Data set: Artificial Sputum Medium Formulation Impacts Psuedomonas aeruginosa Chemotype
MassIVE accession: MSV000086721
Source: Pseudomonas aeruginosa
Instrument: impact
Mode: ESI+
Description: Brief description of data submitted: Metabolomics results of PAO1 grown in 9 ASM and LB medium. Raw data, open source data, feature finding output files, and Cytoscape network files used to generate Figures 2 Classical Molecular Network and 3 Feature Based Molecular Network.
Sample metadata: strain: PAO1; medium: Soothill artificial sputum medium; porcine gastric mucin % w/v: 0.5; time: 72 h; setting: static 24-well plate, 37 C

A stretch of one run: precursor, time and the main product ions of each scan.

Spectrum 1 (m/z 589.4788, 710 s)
97.0680=26  97.1053=22  108.0881=16  215.1280=16
263.2414=17  289.1361=18  329.1548=17  472.2347=18
528.8898=22  529.9053=16  587.4618=36  587.5445=23
587.8346=22  589.4780=1000

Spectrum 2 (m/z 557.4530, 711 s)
301.2125=1000  302.2154=160  557.4536=115

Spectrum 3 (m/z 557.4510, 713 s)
91.0547=21  261.1732=29  301.2125=1000  302.2168=116
303.2159=58  519.2487=31  557.4565=128

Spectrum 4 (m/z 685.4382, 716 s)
345.1544=64  353.8664=53  439.2045=80  642.3482=76
683.4204=80  685.4362=1000

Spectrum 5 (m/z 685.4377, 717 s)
549.4592=41  685.4370=1000

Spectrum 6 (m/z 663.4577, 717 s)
210.1862=51  439.2034=293  440.2088=54  495.2689=1000
496.2722=386  497.2723=52  531.2822=47  551.3311=583
552.3312=468  553.3271=67  607.3927=540  608.3987=161
609.4044=143  663.4536=256

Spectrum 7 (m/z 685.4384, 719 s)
314.1978=42  683.4285=43  685.4365=1000

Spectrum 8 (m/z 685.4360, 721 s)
151.0742=18  685.4326=1000

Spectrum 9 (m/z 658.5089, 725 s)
95.0530=116  184.1310=61  185.1299=57  203.1765=70
222.1491=60  255.1212=98  276.1839=71  286.1651=310
304.1898=59  365.3083=70  365.3508=65  375.2536=75
640.4970=171  658.5078=1000

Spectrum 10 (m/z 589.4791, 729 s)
125.0574=18  151.0776=20  209.1161=23  258.8912=19
260.1595=19  313.9142=20  333.2378=338  334.2437=66
345.2031=18  353.1724=19  529.8856=50  547.9008=17
587.5119=25  589.4765=1000

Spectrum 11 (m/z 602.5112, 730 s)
109.1003=55  166.1236=60  210.0801=50  211.0853=46
277.1545=43  323.1412=49  462.3929=45  523.9055=49
525.8969=116  526.8864=60  542.4927=115  543.9036=57
563.9203=44  602.5088=1000

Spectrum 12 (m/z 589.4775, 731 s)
173.1356=23  213.0664=18  295.1332=28  300.9171=20
305.2098=24  321.2085=19  333.2390=180  334.2414=39
380.2157=20  529.8907=51  530.8889=33  547.9105=20
587.5413=38  589.4778=1000

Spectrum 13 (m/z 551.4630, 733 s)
111.1156=44  160.0760=39  230.0639=34  260.1646=38
268.1712=148  270.1842=161  270.3276=45  286.1781=180
296.3353=41  312.1981=33  313.1776=43  313.1962=73
324.1407=34  551.4620=1000

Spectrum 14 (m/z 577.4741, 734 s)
81.0320=31  181.0814=51  193.0845=29  237.1108=28
264.2691=45  270.1862=38  284.1664=27  286.1786=43
299.3200=37  322.2130=28  558.5032=37  562.5219=33
575.4272=69  577.4766=1000

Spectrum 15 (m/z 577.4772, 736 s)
66.0067=35  104.0685=38  105.0007=37  122.0855=58
135.1160=70  137.0572=42  179.0686=35  264.2682=77
279.1601=38  295.1499=35  321.2391=37  562.5137=56
575.3884=46  577.4779=1000

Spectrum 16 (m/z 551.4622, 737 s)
159.0579=37  179.0683=38  239.0863=39  270.1820=275
286.1783=53  288.1949=367  289.1965=88  296.3273=39
298.3364=34  312.1956=48  313.1846=64  333.1618=49
549.3202=59  551.4623=1000

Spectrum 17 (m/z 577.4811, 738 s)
142.1649=27  183.0638=31  264.2626=43  291.1498=25
294.1390=28  305.1318=25  314.1906=35  321.2396=28
331.0826=25  461.2724=30  575.2418=29  575.3784=37
575.4114=54  577.4786=1000

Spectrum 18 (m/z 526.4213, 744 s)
209.0773=28  260.1643=313  261.1667=79  262.1700=23
288.1945=1000  289.1988=150  290.1994=36  316.2215=27
526.4263=61

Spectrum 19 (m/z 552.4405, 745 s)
138.0341=36  260.1633=141  265.1039=48  268.1698=36
270.1854=50  286.1781=67  287.1927=30  288.1940=1000
289.1985=94  290.2033=49  298.3473=36  313.1782=33
550.6287=631  552.4333=49

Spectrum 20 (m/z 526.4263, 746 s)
123.0445=27  159.0674=31  209.0789=25  210.0828=20
260.1632=695  261.1671=141  262.1632=20  288.1954=1000
289.1991=215  290.2006=51  526.4232=28

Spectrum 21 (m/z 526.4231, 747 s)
162.0563=22  260.1629=1000  261.1668=213  288.1938=355
289.1966=61  526.4257=34

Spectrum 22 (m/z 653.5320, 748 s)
90.0911=61  101.0714=57  109.0477=59  137.0961=83
166.0589=66  193.0834=94  209.0776=74  279.1974=59
294.1480=65  325.1962=56  329.1601=62  495.2588=66
651.5555=129  653.5314=1000

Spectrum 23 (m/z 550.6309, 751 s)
123.0413=27  162.0605=27  181.0472=45  237.1065=19
255.1252=35  260.1649=106  264.2671=16  288.1947=304
289.2014=23  298.3492=24  313.1805=114  477.2303=29
548.6118=19  550.6292=1000

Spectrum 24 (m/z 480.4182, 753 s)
208.9501=9  217.1182=11  223.0950=11  228.1948=20
242.1534=22  244.1686=185  245.1702=48  263.1286=13
309.1269=9  340.3192=25  354.3365=10  478.3244=9
478.4026=126  480.4182=1000

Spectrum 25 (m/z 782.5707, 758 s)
86.0970=59  146.9821=782  147.9876=29  184.0748=39
467.2596=38  577.5204=237  578.5264=75  599.5038=352
600.5085=138  601.5115=36  723.4959=478  724.4999=198
725.5090=48  782.5703=1000

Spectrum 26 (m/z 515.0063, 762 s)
104.9919=511  186.9940=1000  187.9981=43  268.9971=465
270.0005=42

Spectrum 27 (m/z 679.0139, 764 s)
104.9920=102  186.9948=389  268.9976=1000  270.0011=59
351.0014=44  433.0045=124  434.0105=25

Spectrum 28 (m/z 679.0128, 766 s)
104.9926=168  186.9944=465  187.9994=28  268.9971=1000
269.9984=45  351.0008=72  433.0027=100

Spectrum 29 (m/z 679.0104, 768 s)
104.9922=121  186.9939=450  187.9967=26  268.9961=1000
270.0000=64  350.9989=55  433.0013=122

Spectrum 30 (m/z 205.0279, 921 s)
64.9257=85  101.0186=96  102.0109=57  102.9667=239
102.9972=126  121.0083=94  131.9313=49  144.0242=63
145.0070=1000  145.9161=53  146.0282=49  150.9486=59
163.0202=142  163.9701=47

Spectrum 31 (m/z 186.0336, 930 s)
60.9901=89  61.0121=119  78.9990=71  101.0188=373
102.0362=69  102.9977=117  109.0500=71  119.0130=71
119.0299=83  121.0073=177  145.0074=1000  146.0119=98
163.0184=90  181.0264=117
